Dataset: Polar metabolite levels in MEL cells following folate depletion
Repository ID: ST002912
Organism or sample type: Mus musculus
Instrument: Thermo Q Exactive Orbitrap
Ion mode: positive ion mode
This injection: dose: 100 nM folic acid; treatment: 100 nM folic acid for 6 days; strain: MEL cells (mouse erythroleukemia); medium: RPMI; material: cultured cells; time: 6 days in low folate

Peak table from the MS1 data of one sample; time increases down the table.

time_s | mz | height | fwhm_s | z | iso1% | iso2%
191 | 298.186 | 7.2e4 | 38 | - | - | -
191 | 155.118 | 6.2e4 | 15 | - | - | -
191 | 136.022 | 6.0e4 | 25 | - | - | -
191 | 345.108 | 5.2e4 | 16 | - | - | -
191 | 410.186 | 5.2e4 | 7 | - | - | -
192 | 148.097 | 4.5e5 | 16 | - | - | -
192 | 233.186 | 2.2e5 | 25 | - | - | -
192 | 171.185 | 1.0e5 | 68 | - | - | -
192 | 250.093 | 6.6e4 | 12 | - | - | -
193 | 356.066 | 7.3e5 | 15 | - | - | -
193 | 261.217 | 5.8e4 | 21 | - | - | -
194 | 239.175 | 1.5e5 | 21 | - | - | -
194 | 203.139 | 9.0e4 | 34 | - | - | -
194 | 399.027 | 7.3e4 | 14 | - | - | -
195 | 161.092 | 3.4e5 | 19 | - | - | -
195 | 170.118 | 1.8e5 | 35 | - | - | -
195 | 144.065 | 1.6e5 | 25 | - | - | -
195 | 270.154 | 1.1e5 | 22 | - | - | -
195 | 648.462 | 6.2e4 | 10 | - | - | -
198 | 157.028 | 1.4e5 | 13 | - | - | -
198 | 240.180 | 6.9e4 | 22 | - | - | -
200 | 148.043 | 2.9e5 | 19 | - | - | -
200 | 139.018 | 1.4e5 | 24 | - | - | -
200 | 281.295 | 1.4e5 | 40 | - | - | -
200 | 284.233 | 1.3e5 | 25 | 1 | 22 | -
200 | 198.055 | 1.1e5 | 12 | - | - | -
200 | 161.050 | 1.1e5 | 16 | - | - | -
200 | 119.081 | 6.1e4 | 10 | - | - | -
200 | 211.200 | 5.5e4 | 22 | - | - | -
201 | 182.077 | 1.8e5 | 13 | - | - | -
201 | 141.051 | 1.4e5 | 15 | - | - | -
201 | 179.061 | 8.5e4 | 12 | - | - | -
201 | 176.038 | 7.8e4 | 31 | - | - | -
203 | 142.620 | 1.3e5 | 34 | - | - | -
203 | 850.783 | 5.6e4 | 13 | - | - | -
204 | 147.076 | 4.4e5 | 19 | - | - | -
204 | 180.044 | 1.2e5 | 19 | - | - | -
204 | 394.134 | 9.8e4 | 31 | - | - | -
204 | 255.137 | 8.0e4 | 21 | - | - | -
204 | 199.049 | 8.0e4 | 18 | - | - | -
204 | 125.107 | 6.7e4 | 26 | - | - | -
204 | 263.139 | 6.7e4 | 21 | - | - | -
204 | 250.051 | 6.3e4 | 28 | - | - | -
204 | 200.128 | 5.7e4 | 10 | - | - | -
204 | 101.071 | 5.5e4 | 7 | - | - | -
204 | 344.181 | 5.2e4 | 13 | - | - | -
206 | 164.067 | 1.2e5 | 24 | - | - | -
206 | 140.082 | 1.0e5 | 9 | - | - | -
206 | 112.087 | 9.2e4 | 6 | - | - | -
206 | 122.071 | 7.2e4 | 6 | - | - | -
206 | 126.066 | 6.3e4 | 7 | - | - | -
206 | 246.133 | 5.6e4 | 15 | - | - | -
206 | 160.181 | 5.5e4 | 18 | - | - | -
206 | 614.483 | 5.2e4 | 12 | - | - | -
206 | 300.091 | 5.6e4 | 12 | - | - | -
210 | 185.092 | 5.7e5 | 22 | 1 | 10 | -
210 | 180.102 | 7.1e4 | 88 | - | - | -
210 | 84.620 | 5.4e4 | 19 | - | - | -
212 | 149.013 | 1.1e5 | 98 | - | - | -
212 | 233.149 | 6.4e4 | 37 | - | - | -
212 | 328.161 | 6.3e4 | 16 | - | - | -
212 | 287.233 | 6.0e4 | 10 | - | - | -
212 | 815.635 | 5.6e4 | 16 | - | - | -
213 | 377.145 | 5.7e5 | 22 | - | - | -
213 | 128.953 | 4.8e5 | 144 | - | - | -
213 | 228.232 | 2.5e5 | 43 | - | - | -
213 | 145.097 | 1.4e5 | 19 | - | - | -
213 | 248.237 | 1.0e5 | 41 | - | - | -
213 | 210.079 | 1.0e5 | 24 | - | - | -
213 | 98.096 | 6.6e4 | 78 | - | - | -
213 | 736.575 | 5.8e4 | 7 | - | - | -
213 | 256.227 | 5.7e4 | 12 | - | - | -
213 | 200.128 | 5.7e4 | 6 | - | - | -
213 | 799.668 | 5.6e4 | 26 | - | - | -
213 | 78.956 | 5.5e4 | 26 | - | - | -
213 | 260.185 | 5.5e4 | 10 | - | - | -
213 | 157.072 | 5.4e4 | 10 | - | - | -
213 | 726.541 | 5.3e4 | 24 | - | - | -
214 | 137.046 | 4.4e5 | 18 | - | - | -
214 | 211.169 | 8.5e4 | 104 | - | - | -
214 | 550.629 | 6.7e4 | 12 | - | - | -
214 | 100.076 | 6.0e4 | 10 | - | - | -
214 | 693.561 | 5.8e4 | 15 | - | - | -
216 | 100.039 | 3.8e5 | 13 | - | - | -
216 | 283.103 | 2.9e5 | 16 | - | - | -
216 | 304.259 | 1.4e5 | 40 | - | - | -
216 | 432.387 | 1.4e5 | 246 | - | - | -
216 | 378.149 | 1.2e5 | 19 | - | - | -
216 | 170.089 | 1.2e5 | 6 | - | - | -
216 | 173.038 | 1.1e5 | 16 | - | - | -
216 | 317.113 | 9.3e4 | 21 | - | - | -
216 | 117.066 | 7.4e4 | 15 | - | - | -
216 | 389.239 | 5.7e4 | 25 | - | - | -
216 | 190.126 | 5.2e4 | 9 | - | - | -
216 | 399.127 | 6.9e4 | 19 | - | - | -
217 | 139.050 | 2.7e5 | 23 | - | - | -
217 | 170.073 | 1.8e5 | 10 | - | - | -
217 | 576.410 | 1.3e5 | 281 | - | - | -
217 | 113.034 | 1.3e5 | 13 | - | - | -
217 | 311.149 | 1.2e5 | 222 | - | - | -
